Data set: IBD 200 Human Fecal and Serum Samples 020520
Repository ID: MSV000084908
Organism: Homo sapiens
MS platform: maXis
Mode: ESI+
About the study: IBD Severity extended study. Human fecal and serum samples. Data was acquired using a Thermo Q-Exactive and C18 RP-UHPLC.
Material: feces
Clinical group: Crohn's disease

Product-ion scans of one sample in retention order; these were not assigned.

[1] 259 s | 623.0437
Mass, INTENSITY
558.0165, 302
541.0100, 81
540.0062, 1000
477.9898, 293
475.9946, 195
457.9815, 72
455.9890, 198
415.9710, 123
413.9773, 149
395.9641, 50
393.9707, 174
353.9589, 49
351.9612, 54
331.9544, 87

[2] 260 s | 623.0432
Mass, INTENSITY
559.0180, 47
558.0169, 314
541.0054, 105
540.0072, 1000
477.9890, 389
475.9935, 187
457.9834, 73
455.9886, 156
415.9719, 134
413.9775, 128
393.9710, 194
351.9616, 96
331.9506, 63
289.9442, 50

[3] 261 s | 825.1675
Mass, INTENSITY
644.0081, 101
528.1832, 187
527.1648, 104
526.1664, 206
403.0946, 125
311.0782, 121
303.1703, 853
302.1565, 267
301.1542, 1000
180.1016, 258
177.1117, 196
133.0844, 402
131.0675, 112
89.0588, 148

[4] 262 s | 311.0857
Mass, INTENSITY
245.1026, 52
218.0220, 46
173.0560, 120
157.0791, 85
156.0755, 1000
156.0106, 280
155.0663, 73
154.0599, 229
141.0524, 106
125.0558, 51
108.0434, 704
93.0542, 57
92.0487, 552
80.0502, 46

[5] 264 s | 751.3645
Mass, INTENSITY
751.3544, 1000
569.1393, 66
367.1606, 51
133.0857, 53

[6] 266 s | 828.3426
Mass, INTENSITY
529.1917, 45
528.1793, 192
527.1663, 42
526.1617, 108
404.1030, 81
403.0989, 186
391.0962, 60
304.1736, 65
303.1705, 573
302.1575, 184
301.1538, 1000
181.1020, 136
180.1012, 686
122.0610, 28

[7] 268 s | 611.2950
Mass, INTENSITY
611.2905, 259
567.2864, 63
490.2252, 73
489.2187, 76
488.2106, 123
366.1480, 323
365.1469, 1000
343.1637, 85
323.1375, 99
322.1573, 41
321.1562, 97
313.1505, 93
311.1396, 39
202.0811, 111

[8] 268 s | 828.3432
Mass, INTENSITY
529.1769, 38
528.1818, 122
527.1623, 68
526.1641, 118
405.0958, 50
404.0961, 36
403.0933, 154
391.0907, 26
304.1725, 293
303.1701, 1000
302.1572, 85
301.1537, 442
181.1033, 70
180.1010, 624

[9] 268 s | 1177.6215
Mass, INTENSITY
591.3069, 303
590.3035, 482
589.3018, 1000
588.2814, 61
587.2885, 143

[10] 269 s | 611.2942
Mass, INTENSITY
609.2822, 100
490.2368, 62
488.2174, 78
487.2001, 35
444.2267, 56
367.1517, 56
366.1514, 236
365.1443, 1000
344.1710, 59
324.1410, 33
321.1550, 71
202.0821, 76

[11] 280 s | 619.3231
Mass, INTENSITY
560.2618, 99
558.0170, 270
541.0084, 82
540.0073, 1000
477.9887, 292
475.9915, 192
464.2134, 70
463.2054, 89
462.2027, 78
455.9854, 127
415.9697, 116
413.9759, 156
393.9705, 180
331.9514, 82

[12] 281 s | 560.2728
Mass, INTENSITY
558.2407, 992
557.2419, 1000
540.2422, 443
524.2419, 957
506.2435, 942
430.0963, 443
337.2507, 942
223.0964, 521

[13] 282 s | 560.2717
Mass, INTENSITY
560.2639, 1000
558.2478, 82
557.6656, 22
557.2495, 29
555.2517, 24
554.2463, 22
506.2326, 78
473.5706, 22
338.2559, 22
311.0397, 28
191.0679, 30

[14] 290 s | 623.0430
Mass, INTENSITY
558.0172, 288
541.0104, 68
540.0059, 1000
477.9897, 431
475.9936, 197
457.9840, 77
455.9865, 169
415.9749, 123
413.9768, 100
395.9642, 52
393.9695, 171
353.9582, 49
351.9577, 57
331.9552, 81

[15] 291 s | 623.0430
Mass, INTENSITY
559.0125, 48
558.0166, 313
541.0086, 118
540.0070, 1000
477.9896, 375
475.9947, 235
455.9869, 183
415.9712, 142
413.9769, 116
395.9635, 47
393.9711, 132
351.9589, 103
331.9538, 60
289.9427, 61

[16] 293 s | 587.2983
Mass, INTENSITY
466.2285, 325
465.2237, 879
464.2184, 1000
463.2028, 131
462.1994, 242
447.2222, 129
421.2335, 333
407.2164, 163
406.2142, 310
404.1948, 155
392.1967, 190
390.1850, 128
348.2029, 332
346.1947, 263

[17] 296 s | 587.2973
Mass, INTENSITY
465.2254, 132
464.2158, 359
463.2086, 779
462.2016, 1000
445.1996, 77
420.2263, 74
419.2187, 145
404.1964, 207
403.1871, 107
390.1802, 129
360.2068, 182
346.1905, 89
344.1767, 101
297.1246, 61

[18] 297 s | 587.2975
Mass, INTENSITY
465.2208, 138
464.2126, 471
463.2089, 980
462.2015, 1000
419.2207, 155
404.1948, 245
391.1839, 84
390.1825, 144
360.2056, 246
346.1883, 156
344.1725, 92
343.1630, 68
331.1648, 99
297.1236, 88

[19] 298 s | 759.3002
Mass, INTENSITY
585.2650, 43
584.2570, 445
583.2548, 1000
583.1739, 42
473.1432, 24
422.9954, 22
299.1350, 30
298.1248, 55
297.1231, 90
223.0930, 21
180.1052, 22

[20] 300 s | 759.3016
Mass, INTENSITY
585.2711, 83
584.2547, 372
583.2544, 1000
297.1240, 236

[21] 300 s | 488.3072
Mass, INTENSITY
471.2925, 584
470.2907, 1000
413.2582, 681
321.1841, 374
279.1279, 422
239.0479, 355
205.0841, 344
157.1062, 398

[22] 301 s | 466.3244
Mass, INTENSITY
413.2941, 323
412.2853, 991
338.2528, 340
337.2516, 1000
319.2413, 490
227.1419, 302
225.1624, 301
213.1623, 290
210.1350, 236
209.1303, 332
159.1146, 229
158.0798, 518
157.0998, 258
76.0381, 266

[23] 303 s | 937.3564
Mass, INTENSITY
585.2595, 21
477.1783, 42
476.1773, 186
475.1708, 1000
300.1366, 69
299.1376, 372

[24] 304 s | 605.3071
Mass, INTENSITY
482.2285, 92
478.1982, 92
431.2802, 74
311.1446, 54
291.1704, 139
289.1495, 141
274.1705, 59
273.1580, 127
271.1434, 122
180.0996, 84
167.0876, 118
166.0844, 1000
149.0808, 140
148.0767, 290

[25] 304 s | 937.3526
Mass, INTENSITY
762.3010, 47
585.2739, 35
477.1744, 55
476.1740, 212
475.1714, 1000
300.1367, 45
299.1382, 417
287.1391, 43

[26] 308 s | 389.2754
Mass, INTENSITY
359.0740, 559
353.2473, 1000
335.2345, 781
227.1413, 401
209.1317, 430
197.1313, 403
185.1303, 386
169.0996, 418
159.1157, 467
157.1002, 514
145.0996, 471
133.1009, 484
131.0836, 379
95.0848, 448

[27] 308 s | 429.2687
Mass, INTENSITY
427.2119, 644
410.2200, 466
409.2158, 480
353.2489, 1000
335.2382, 644
212.1489, 404
198.1381, 452
145.1078, 425
123.0763, 520

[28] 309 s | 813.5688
Mass, INTENSITY
559.1575, 77
407.2826, 95
390.2734, 136
389.2679, 438
372.2639, 178
371.2568, 619
355.2594, 73
354.2501, 220
353.2473, 1000
335.2357, 141
272.1740, 80
271.1641, 118
245.1534, 132
193.1195, 76

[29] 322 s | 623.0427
Mass, INTENSITY
559.0202, 46
558.0173, 346
541.0104, 106
540.0043, 1000
478.9892, 56
477.9885, 326
475.9955, 226
455.9851, 147
415.9721, 145
413.9759, 111
393.9697, 147
351.9574, 63
331.9545, 94
289.9412, 55

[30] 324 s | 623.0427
Mass, INTENSITY
558.0150, 290
541.0091, 129
540.0052, 1000
477.9890, 387
475.9935, 204
457.9849, 59
455.9868, 152
415.9717, 122
413.9770, 109
393.9691, 136
353.9535, 54
351.9574, 46
331.9478, 62
289.9409, 78
